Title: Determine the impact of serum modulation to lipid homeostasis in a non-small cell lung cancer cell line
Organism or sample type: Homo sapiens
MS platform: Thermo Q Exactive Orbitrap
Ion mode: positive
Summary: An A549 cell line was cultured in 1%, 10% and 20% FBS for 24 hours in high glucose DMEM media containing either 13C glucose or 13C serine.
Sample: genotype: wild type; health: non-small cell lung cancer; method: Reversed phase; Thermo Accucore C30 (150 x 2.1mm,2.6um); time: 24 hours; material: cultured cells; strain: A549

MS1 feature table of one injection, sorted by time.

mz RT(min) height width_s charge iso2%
945.878 24.52 3.4e5 7 1 -
436.217 24.52 3.1e5 971 - -
944.875 24.52 3.0e5 6 - -
730.582 24.52 2.6e5 7 1 -
1035.894 24.52 2.4e5 13 1 70
850.250 24.52 1.7e5 22 1 -
592.568 24.52 1.7e5 6 - -
538.145 24.52 1.6e5 42 - -
777.232 24.52 1.5e5 24 - -
1030.878 24.52 1.2e5 6 - -
862.765 24.53 6.7e5 8 1 -
588.555 24.53 3.9e5 7 1 -
584.541 24.53 3.3e5 8 1 -
590.562 24.53 3.0e5 8 1 -
969.855 24.53 2.6e5 11 1 98
872.797 24.54 4.9e5 8 1 82
946.852 24.54 1.9e5 20 - -
733.549 24.54 1.7e5 71 - -
248.058 24.54 1.2e5 37 - -
923.885 24.54 1.1e5 16 - -
558.421 24.55 7.5e5 1135 - -
855.742 24.55 5.3e5 8 1 40
911.815 24.55 4.0e5 6 1 -
642.323 24.55 3.4e5 819 - -
874.723 24.55 3.0e5 7 1 -
415.127 24.55 2.7e5 874 - -
881.886 24.55 2.6e5 5 - -
878.737 24.55 1.9e5 7 - -
583.537 24.55 1.9e5 8 - -
600.467 24.55 1.3e5 229 - -
604.346 24.55 1.1e5 3 - -
864.771 24.56 9.1e5 9 1 98
879.879 24.56 4.7e5 5 - -
498.363 24.56 3.3e5 1038 - -
790.587 24.56 3.1e5 23 - -
776.231 24.56 2.3e5 27 - -
967.841 24.56 2.3e5 9 1 -
883.893 24.56 1.6e5 4 - -
940.831 24.56 1.5e5 6 - -
868.784 24.57 7.9e5 8 1 78
908.805 24.57 6.6e5 7 1 -
716.617 24.57 5.0e5 7 1 -
888.442 24.57 1.4e5 24 - -
413.120 24.57 1.4e5 27 - -
608.560 24.57 1.2e5 3 - -
877.735 24.57 1.2e5 3 - -
858.751 24.58 1.2e6 8 1 -
978.847 24.58 8.1e5 7 - -
338.217 24.58 1.9e5 965 - -
552.274 24.58 1.6e5 113 - -
941.830 24.58 1.5e5 6 - -
698.359 24.58 1.3e5 14 - -
836.236 24.58 1.1e5 18 - -
554.513 24.59 3.8e5 8 1 -
560.533 24.59 2.3e5 7 1 -
564.546 24.59 2.0e5 6 - -
630.191 24.59 1.8e5 208 - -
730.531 24.59 1.5e5 153 - -
566.553 24.59 1.3e5 3 - -
512.378 24.59 1.3e5 10 - -
500.379 24.60 6.6e5 1105 - -
987.876 24.60 6.1e5 16 - -
628.194 24.60 6.0e5 950 - -
989.883 24.60 5.8e5 16 1 84
993.897 24.60 3.6e5 16 1 75
562.540 24.60 2.1e5 10 - -
558.526 24.60 1.7e5 8 - -
876.733 24.60 1.3e5 4 - -
922.882 24.60 1.3e5 14 - -
588.353 24.60 1.2e5 133 - -
949.860 24.60 1.1e5 5 - -
853.865 24.61 5.0e5 7 1 67
882.790 24.61 4.6e5 6 1 -
551.502 24.61 3.2e5 6 - -
832.736 24.61 2.4e5 6 1 53
623.310 24.61 2.3e5 874 - -
986.812 24.61 1.6e5 6 1 93
394.196 24.61 1.2e5 12 - -
849.854 24.62 1.0e6 6 1 70
840.761 24.62 3.1e5 7 1 90
857.878 24.62 1.9e5 5 - -
836.750 24.62 1.8e5 6 1 -
704.210 24.62 1.6e5 145 - -
714.618 24.62 1.5e5 9 - -
885.799 24.63 2.8e5 4 1 -
838.755 24.63 2.7e5 6 1 -
844.775 24.63 2.4e5 7 1 98
891.818 24.63 2.2e5 9 - -
848.789 24.63 2.0e5 7 - -
829.725 24.64 3.7e5 7 1 -
969.890 24.65 3.2e5 8 1 59
973.903 24.65 1.4e5 6 - -
961.803 24.65 1.3e5 9 - -
1387.880 24.67 2.4e5 7 2 -
588.316 24.67 1.2e5 155 - -
693.557 24.69 4.9e5 7 1 -
939.868 24.77 4.9e5 12 - -
941.875 24.77 4.2e5 9 - -
938.805 24.77 1.3e5 11 1 56
399.250 24.78 1.5e5 210 - -
